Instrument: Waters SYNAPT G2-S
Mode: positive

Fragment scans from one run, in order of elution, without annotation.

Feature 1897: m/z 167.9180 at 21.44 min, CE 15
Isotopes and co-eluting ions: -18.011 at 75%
strong (>30%): 104.9546 120.9167 123.8790 153.0020 153.1583

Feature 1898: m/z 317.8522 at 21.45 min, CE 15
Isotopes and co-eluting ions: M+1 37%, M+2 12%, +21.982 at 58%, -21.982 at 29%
strong (>30%): 116.9298 150.9114 156.8901 158.9137 171.8605 172.8569 180.8915 185.1991 188.8670 191.8314 192.8285 212.8553 220.9141 229.8658 232.8404 238.8420 262.8643 281.8521

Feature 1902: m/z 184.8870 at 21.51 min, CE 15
strong (>30%): 143.8569 150.9061

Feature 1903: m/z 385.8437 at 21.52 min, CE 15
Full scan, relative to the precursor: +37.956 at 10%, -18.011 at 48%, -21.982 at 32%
strong (>30%): 118.9222 184.8906 193.8495 252.8786 256.8573 259.8502 265.7958 265.8094 276.8362 288.7918 294.8547 301.8497 321.8273 329.8038 335.8563 339.8366 352.2826 368.8020

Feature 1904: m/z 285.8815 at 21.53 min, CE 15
strong (>30%): 209.8732 227.8814
medium (5-30%): 120.0583 134.9402 171.8593 172.8610 189.9827 192.8688 195.8685 195.8874 210.8749 211.8686 212.8692 212.8843 229.8807 230.8853 250.9020 251.9051

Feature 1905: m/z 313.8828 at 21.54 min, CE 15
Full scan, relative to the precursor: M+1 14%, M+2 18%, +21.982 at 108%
strong (>30%): 127.8862 134.9402 136.0622 180.8957 189.8447 194.9068 196.8643 201.8915 206.8595 211.8838 212.8793 214.8297 233.8287 235.8312 242.1554 256.8155 266.9221 293.2394

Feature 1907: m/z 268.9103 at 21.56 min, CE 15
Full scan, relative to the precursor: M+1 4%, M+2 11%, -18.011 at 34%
strong (>30%): 136.0624 171.8604 212.0734 214.9885 223.8218 228.8942 265.3123
medium (5-30%): 119.0165 132.9017 150.9131 178.0721 181.1065 206.9018 208.0594 210.8784 224.9087 227.8847 228.1218

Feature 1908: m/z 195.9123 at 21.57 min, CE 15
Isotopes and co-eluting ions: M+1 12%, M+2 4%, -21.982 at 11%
strong (>30%): 120.9532 146.9121 148.9067 165.0715 169.9425 173.8938

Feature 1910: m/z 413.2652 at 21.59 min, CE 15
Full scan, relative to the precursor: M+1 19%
strong (>30%): 154.9357 176.8534 206.8687 218.8956 233.8053 247.7661 249.8421 260.7882 263.7119 264.7979 311.8299 326.8456 328.2522 331.8691 337.2636 351.8221 352.7946 413.2695

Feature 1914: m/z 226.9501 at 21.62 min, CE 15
strong (>30%): 132.9051 150.8807 158.9315
medium (5-30%): 128.0389 130.9261 131.9096 148.9219 149.9083 150.9169 160.9601 166.9192 167.9145 168.0555 175.0592

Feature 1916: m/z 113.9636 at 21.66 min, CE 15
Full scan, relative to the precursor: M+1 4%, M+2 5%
strong (>30%): 109.9612

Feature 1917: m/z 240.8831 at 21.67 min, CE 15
strong (>30%): 132.9018 132.9061 136.9047 151.9195 155.8588 182.9138 217.1724 223.8888 223.9135 225.0456

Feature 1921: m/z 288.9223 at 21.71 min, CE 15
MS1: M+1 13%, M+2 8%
strong (>30%): 124.8765 132.9042 139.8872 173.8583 178.9100 180.8594 184.8816 186.9185 189.8338 192.8799 206.8247 209.8693 210.2175 210.8725 211.8697 212.8708 232.8290 256.8862

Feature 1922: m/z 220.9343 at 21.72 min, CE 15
strong (>30%): 132.9034 133.9114 150.9168 152.9234 178.9160 191.2081
medium (5-30%): 138.9096 144.9231 149.9063 151.9171 152.9185 175.1127 192.9970 208.1281 214.1362 217.0869

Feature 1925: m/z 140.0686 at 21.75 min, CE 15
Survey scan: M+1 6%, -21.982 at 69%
strong (>30%): 109.5871 112.3866 122.1098

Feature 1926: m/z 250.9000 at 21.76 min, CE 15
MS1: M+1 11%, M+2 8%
strong (>30%): 124.8408 133.9070 133.9115 134.9125 139.0851 148.8833 150.9142 152.1582 167.9174 168.9240 172.8669 189.8476 192.2455 194.9099 205.0744 214.9367
medium (5-30%): 113.9067 169.8607

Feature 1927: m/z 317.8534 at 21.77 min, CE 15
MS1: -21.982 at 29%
strong (>30%): 112.9004 118.9184 162.8779 170.8699 172.8651 189.8864 194.8703 211.8888 213.1078 234.0458 243.8357 249.8324 251.8797 259.8752 260.8237 268.3262 269.8759 314.2535

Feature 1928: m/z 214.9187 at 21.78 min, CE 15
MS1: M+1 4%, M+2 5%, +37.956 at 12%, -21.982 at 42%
strong (>30%): 133.0309 139.9026 158.9302 165.0192
medium (5-30%): 151.9010 175.9683

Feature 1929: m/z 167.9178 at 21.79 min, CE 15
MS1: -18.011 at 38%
strong (>30%): 122.9527 139.3332 140.9646 150.3053

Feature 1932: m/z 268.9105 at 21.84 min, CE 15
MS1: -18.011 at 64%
strong (>30%): 120.9532 128.8755 164.9231 189.8714 192.8727 207.8765 210.8828 212.8638 213.2469 228.8854
medium (5-30%): 118.9163 140.8761 145.9385 150.9087 190.8429 209.8783 226.9223 253.1094

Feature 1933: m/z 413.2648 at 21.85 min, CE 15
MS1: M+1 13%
strong (>30%): 174.1874 191.8585 192.9013 202.0063 233.9689 246.7753 248.8218 250.3041 256.8437 265.8027 274.0128 274.8256 282.8989 290.7671 300.3632 349.8232 354.7961 413.2669

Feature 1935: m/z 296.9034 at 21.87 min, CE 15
strong (>30%): 171.8609 173.8722 189.8734 209.8736 210.8794 211.8779 217.8656 227.8865 250.9726
medium (5-30%): 136.8993 144.9922 189.8693 194.8847 229.8926 255.8774 257.8882 260.7884 277.8743

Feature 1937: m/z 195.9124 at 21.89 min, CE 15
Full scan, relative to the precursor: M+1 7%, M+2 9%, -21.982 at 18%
strong (>30%): 108.9993 115.0563 132.9038 132.9089 134.9084 135.1678 144.0965 153.9778 156.8374 156.9043

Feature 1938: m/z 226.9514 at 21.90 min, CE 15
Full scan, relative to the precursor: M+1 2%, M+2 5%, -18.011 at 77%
strong (>30%): 132.9032 149.9072 189.8313
medium (5-30%): 104.0476 112.9216 124.8953 130.9062 130.9137 131.9154 132.9581 133.9077 140.9105 144.1361 150.9114 152.9156 156.8930 167.9146 167.9200

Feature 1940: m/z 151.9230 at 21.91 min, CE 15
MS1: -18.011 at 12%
strong (>30%): 134.8793 138.0552

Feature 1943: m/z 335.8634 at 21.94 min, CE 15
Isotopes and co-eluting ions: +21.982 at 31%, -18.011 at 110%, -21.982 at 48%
strong (>30%): 137.1708 150.9143 158.0359 162.9107 171.8569 187.8487 190.8683 200.8835 206.9032 208.8510 224.9119 240.8349 242.0745 248.8305 256.3064 275.8980 293.8347 321.0540

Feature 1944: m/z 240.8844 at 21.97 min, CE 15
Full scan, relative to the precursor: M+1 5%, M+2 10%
strong (>30%): 128.1088 129.9091 132.9015 172.8606 207.8027 211.0974 227.1363

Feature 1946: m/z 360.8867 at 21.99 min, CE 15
strong (>30%): 116.9274 118.9207 206.9027 222.9140 226.9303 256.8469 269.8588 274.8470 275.8076 276.8146 280.8480 287.8438 292.9062 293.9434 308.9183 323.8298 325.9766
medium (5-30%): 223.7460

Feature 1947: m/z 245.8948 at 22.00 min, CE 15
strong (>30%): 114.9976 143.9980 149.9067 176.9592 178.9393 180.9222 182.9347 194.0689 198.9160 198.9243 198.9352 201.8966 204.9241 212.9417 224.9289 227.8867

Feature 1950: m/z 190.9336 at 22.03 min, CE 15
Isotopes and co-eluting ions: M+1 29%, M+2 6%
strong (>30%): 132.9064 135.0446 168.9247
medium (5-30%): 107.0478 107.0512 122.9696 131.1213 134.9033 150.9115 152.9033 170.9156 173.9274

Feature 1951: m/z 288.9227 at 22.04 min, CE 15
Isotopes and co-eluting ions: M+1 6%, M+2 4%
strong (>30%): 115.8758 132.9016 134.9441 140.9572 172.8623 173.8684 186.8759 193.8694 202.9119 209.8722 214.8370 221.9065 228.8801 229.8718 247.0954 252.8938 253.0954 258.8930

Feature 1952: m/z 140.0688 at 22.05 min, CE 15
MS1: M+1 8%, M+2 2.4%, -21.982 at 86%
strong (>30%): 105.4611

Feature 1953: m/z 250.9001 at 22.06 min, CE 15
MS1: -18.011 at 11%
strong (>30%): 116.9314 122.9490 133.9148 140.9178 146.9234 149.9103 157.0642 166.0856 184.8876 193.9134 207.9798 221.8814
medium (5-30%): 132.9068 134.9101 134.9199 149.9037 200.9268 234.9224

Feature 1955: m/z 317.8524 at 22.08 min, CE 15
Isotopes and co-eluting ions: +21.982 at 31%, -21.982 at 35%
strong (>30%): 100.9384 127.1132 132.9065 154.8697 163.9648 172.1062 172.8704 179.2143 188.8645 200.0480 202.7665 214.1085 224.8528 230.8940 245.9287 263.2613 285.8574 297.3203

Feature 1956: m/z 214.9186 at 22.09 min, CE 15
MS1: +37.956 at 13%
strong (>30%): 106.9556 110.0730 133.0664 135.9073 136.8715 136.9327 140.9182 140.9593 150.9034 156.8950 185.0496 197.2066 201.0430

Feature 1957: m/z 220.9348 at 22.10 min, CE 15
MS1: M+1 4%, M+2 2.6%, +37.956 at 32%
strong (>30%): 130.8987 132.9050 133.9028 133.9130 149.9089 150.9141 151.9205 178.9260
medium (5-30%): 113.9075 116.9132 119.0483 133.0528 134.9138 138.9130 143.9106 147.9077 160.9422 203.0912

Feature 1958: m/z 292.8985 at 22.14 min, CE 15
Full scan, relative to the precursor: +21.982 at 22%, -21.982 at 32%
strong (>30%): 133.9040 180.9211 185.9247 187.8803 205.0943 209.8745 217.8429 228.8846 232.8370 233.8283 234.8715 250.9085 250.9167 258.8976 260.8977 266.0772 276.9052 277.8956

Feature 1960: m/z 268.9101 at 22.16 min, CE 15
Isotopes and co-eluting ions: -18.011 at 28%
strong (>30%): 128.8753 134.0702 136.0638 142.9069 154.9138 160.9161 168.2204 192.8679 209.9442 210.8775 212.8703 212.8813 213.1123 215.8821 232.8569 233.8457
medium (5-30%): 173.8718 189.8325

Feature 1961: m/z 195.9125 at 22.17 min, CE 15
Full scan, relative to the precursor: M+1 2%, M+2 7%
strong (>30%): 104.9611 115.0539 120.9556 124.8991 129.0703 132.9010 133.9137 136.8939 138.9503 138.9555 139.8922 140.9589 140.9646 153.0751 156.8912 156.9649 173.0638

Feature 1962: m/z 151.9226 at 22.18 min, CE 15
strong (>30%): 113.9636 118.9186 133.0783 147.8396

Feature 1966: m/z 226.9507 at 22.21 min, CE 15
strong (>30%): 132.9050 149.9094 156.8923 167.9074
medium (5-30%): 112.9003 121.9476 134.8995 140.9174 150.8913 150.9034 151.9159 169.9132 184.9441 186.9109 190.9212 190.9393 215.0813 223.7478

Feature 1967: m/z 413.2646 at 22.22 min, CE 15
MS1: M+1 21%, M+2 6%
strong (>30%): 103.1309 204.8319 214.1775 226.9207 237.8662 248.9506 256.8504 264.9590 265.8147 272.7891 298.8134 300.8136 308.7922 311.7985 333.7552 338.7623 380.6713 413.2609

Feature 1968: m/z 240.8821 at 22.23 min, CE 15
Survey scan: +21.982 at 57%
strong (>30%): 134.9162 144.9168 146.0270 150.9152 168.9252 178.9278 184.0847
medium (5-30%): 132.9061 133.9076 142.8951 151.9873 158.0404 167.9177 167.9231 174.8947 206.9057

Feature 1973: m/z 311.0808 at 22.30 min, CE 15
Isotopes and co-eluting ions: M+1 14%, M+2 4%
strong (>30%): 209.8731 250.8987
medium (5-30%): 103.0800 126.8816 192.8450 200.8896 204.8306 210.8716 210.8817 211.8715 211.8776 228.8902 228.8967 233.8618 236.8728 245.8944 247.8620 276.8251

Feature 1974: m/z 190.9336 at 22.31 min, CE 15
strong (>30%): 132.9049
medium (5-30%): 107.0529 113.0745 124.9149 130.9235 135.0443 136.9558 150.9157 151.1468 168.9229

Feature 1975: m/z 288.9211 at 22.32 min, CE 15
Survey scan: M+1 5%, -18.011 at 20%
strong (>30%): 135.9068 171.8425 172.8617 174.8784 189.8476 192.8673 203.8919 206.9046 210.8821 211.8656 213.0516 213.8962 224.9111 227.8830 229.8742 231.1824 247.9601 249.8825

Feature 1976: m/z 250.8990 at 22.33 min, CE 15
strong (>30%): 194.9085
medium (5-30%): 113.8703 113.9066 114.0666 118.9210 122.9587 132.9066 146.9349 158.9467 182.9162 183.9181 185.9297 186.9150 187.8353 189.8717 199.9333 216.8628 218.9311

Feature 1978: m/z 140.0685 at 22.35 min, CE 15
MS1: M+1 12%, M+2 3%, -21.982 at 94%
strong (>30%): 118.8697 128.0259 135.2829

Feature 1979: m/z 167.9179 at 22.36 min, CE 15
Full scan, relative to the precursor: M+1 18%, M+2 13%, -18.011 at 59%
strong (>30%): 104.9576 112.9717 120.3960 123.9583 145.2361

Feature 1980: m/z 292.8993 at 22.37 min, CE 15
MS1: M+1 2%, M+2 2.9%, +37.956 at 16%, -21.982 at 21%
strong (>30%): 115.8770 136.9813 153.0804 209.8717 227.8829 235.8338 258.8987
medium (5-30%): 128.8960 135.9428 142.9197 174.9015 189.8457 197.1044 215.8971 230.8666 232.9081 240.8891 272.8465

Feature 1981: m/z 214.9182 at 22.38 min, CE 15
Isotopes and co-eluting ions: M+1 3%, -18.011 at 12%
strong (>30%): 128.9109 130.9202 133.0998 133.9179 136.9046 145.9496 150.9082 202.0746 203.0844

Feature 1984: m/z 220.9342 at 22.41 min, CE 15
strong (>30%): 132.9038 133.9112 151.9234
medium (5-30%): 111.8924 114.9448 116.9854 118.9282 150.9166 151.9172 171.0907 191.0020 194.1066 206.9002 207.0321

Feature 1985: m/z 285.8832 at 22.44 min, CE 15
strong (>30%): 209.8714 211.8684
medium (5-30%): 116.9310 160.9173 172.8647 192.8682 192.8747 206.7555 209.8770 210.8690 210.8808 211.8779 212.8843 213.0291 227.8815 227.8873 228.1850 230.8836

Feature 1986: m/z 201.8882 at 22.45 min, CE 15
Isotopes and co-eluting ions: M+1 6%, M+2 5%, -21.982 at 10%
strong (>30%): 108.0786 128.9282 154.9492 162.8718 163.9162

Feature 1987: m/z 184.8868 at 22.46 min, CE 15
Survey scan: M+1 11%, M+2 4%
strong (>30%): 104.9479 109.0110 122.9576 122.9660 138.9494 141.0708 149.9115 156.8868

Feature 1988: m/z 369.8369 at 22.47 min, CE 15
strong (>30%): 158.0425 196.9136 220.8453 235.8331 241.0759 244.0401 245.7993 245.8295 248.8192 249.8212 249.8410 250.8438 282.8562 285.8524 289.8585 289.8837 306.8349 355.2541

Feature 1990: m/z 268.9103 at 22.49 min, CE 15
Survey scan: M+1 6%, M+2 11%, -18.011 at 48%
strong (>30%): 126.8793 145.9722 156.8875 156.8918 165.0018 171.8485 171.8759 195.8929 199.9275 201.1557 210.8824 212.8708 222.9177 228.8895 231.9101 266.0975 266.8479
medium (5-30%): 117.1573

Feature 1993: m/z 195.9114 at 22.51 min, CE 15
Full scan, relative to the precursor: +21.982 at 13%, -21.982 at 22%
strong (>30%): 120.9547 134.9464 136.8969 138.9616 150.9143 158.9131
medium (5-30%): 132.9001 157.0991 174.9117

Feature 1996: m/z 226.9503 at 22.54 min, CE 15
strong (>30%): 132.9050 149.9074 167.9187
medium (5-30%): 122.0714 128.9092 133.9138 134.9185 150.9034 150.9125 150.9162 158.8962 166.9333 167.8716 171.8616 178.1390 178.8984 194.9039 223.9309

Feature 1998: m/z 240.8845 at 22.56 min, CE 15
strong (>30%): 125.1521 134.9567 149.9039 152.9223 154.9162 156.8950 157.8686 158.9164 170.9242 171.8627 180.9236 180.9583 190.9318 204.9043 204.9243 205.8797 207.8831 226.9301

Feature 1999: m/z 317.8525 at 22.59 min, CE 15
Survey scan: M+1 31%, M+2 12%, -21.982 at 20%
strong (>30%): 116.9341 128.8736 133.9058 134.9093 209.7942 209.8691 218.8794 219.1908 227.8252 228.8325 236.8847 238.8380 251.8510 264.8665 273.0538 277.8334 282.7621 284.8763

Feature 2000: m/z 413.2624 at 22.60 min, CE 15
strong (>30%): 140.9609 141.9231 144.9311 210.8465 246.7716 275.8589 282.2918 300.8481 307.7648 311.7943 315.8463 316.3721 333.7941 413.2583
medium (5-30%): 140.0721 249.8032 258.8818 268.8396

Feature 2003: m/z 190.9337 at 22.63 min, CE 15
strong (>30%): 107.0508 132.9042 136.0468 150.9150 180.9177
medium (5-30%): 124.9542 127.8872 130.9239 133.8988 133.9051 135.0379 138.9040 167.0794

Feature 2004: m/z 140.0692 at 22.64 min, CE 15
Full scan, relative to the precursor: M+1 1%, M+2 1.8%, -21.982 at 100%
strong (>30%): 102.5847 118.5351

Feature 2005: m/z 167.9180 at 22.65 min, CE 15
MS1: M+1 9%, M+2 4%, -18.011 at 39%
strong (>30%): 112.9547 116.9369 122.9576 123.9544 125.0823

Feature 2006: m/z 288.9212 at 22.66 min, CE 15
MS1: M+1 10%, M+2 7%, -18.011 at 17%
strong (>30%): 116.9321 128.8742 142.8878 162.8788 165.1163 172.8617 172.8662 192.8705 193.8954 204.0840 209.8709 210.8705 211.8678 227.8314 229.8745 230.8836 245.2227 251.8731

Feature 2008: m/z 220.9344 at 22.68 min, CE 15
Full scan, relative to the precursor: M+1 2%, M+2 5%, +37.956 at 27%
strong (>30%): 120.9959 131.0825 132.9049 133.0189 133.1483 133.9095 133.9141 141.0088 148.9100 150.0905 150.9818 151.9229 166.0744 196.0762 205.1246 208.8391
medium (5-30%): 112.1020 150.9155

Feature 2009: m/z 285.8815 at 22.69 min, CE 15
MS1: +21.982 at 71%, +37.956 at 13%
strong (>30%): 172.8647 209.8722 209.8786 211.8726 250.9059
medium (5-30%): 128.8737 192.8714 193.8704 210.8676 210.8759 210.8849 211.8836 213.8997 227.8861 229.8707 251.8980 269.9142 271.1068

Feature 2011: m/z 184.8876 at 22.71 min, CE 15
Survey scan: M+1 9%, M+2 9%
strong (>30%): 113.0699 120.9551 122.9541 132.9052 149.9070 156.8868 160.9362 168.9157 173.0721

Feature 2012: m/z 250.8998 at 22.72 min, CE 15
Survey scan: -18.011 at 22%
strong (>30%): 119.9274 132.9038 133.9100 134.9124 150.9151 164.8722 194.9123 209.1071
medium (5-30%): 111.8692 134.9072 149.9005 151.9226 152.8745 167.9176 169.1289 186.9308 212.8652 218.9409

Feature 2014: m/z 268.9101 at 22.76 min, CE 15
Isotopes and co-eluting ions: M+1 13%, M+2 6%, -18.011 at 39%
strong (>30%): 210.8831
medium (5-30%): 115.0053 130.8981 149.9031 150.9141 171.8569 171.8622 172.8556 179.1436 182.8790 187.8520 189.9289 198.1299 198.9295 200.8908 224.9099 231.8610 233.8523

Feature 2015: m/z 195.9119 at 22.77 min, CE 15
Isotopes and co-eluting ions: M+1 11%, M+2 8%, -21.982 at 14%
strong (>30%): 119.9674 132.9044 136.9058 138.9647
medium (5-30%): 118.9211

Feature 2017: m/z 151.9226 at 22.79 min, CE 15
strong (>30%): 114.9526

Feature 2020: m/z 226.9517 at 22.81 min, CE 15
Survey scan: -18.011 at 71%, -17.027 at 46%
strong (>30%): 132.9042 150.9087 150.9141 167.9211 190.9340
medium (5-30%): 116.9108 128.9089 134.0986 144.9311 149.9091 150.1478 150.9198 151.8923 156.8909 167.9146 174.9284 199.1233 206.7634
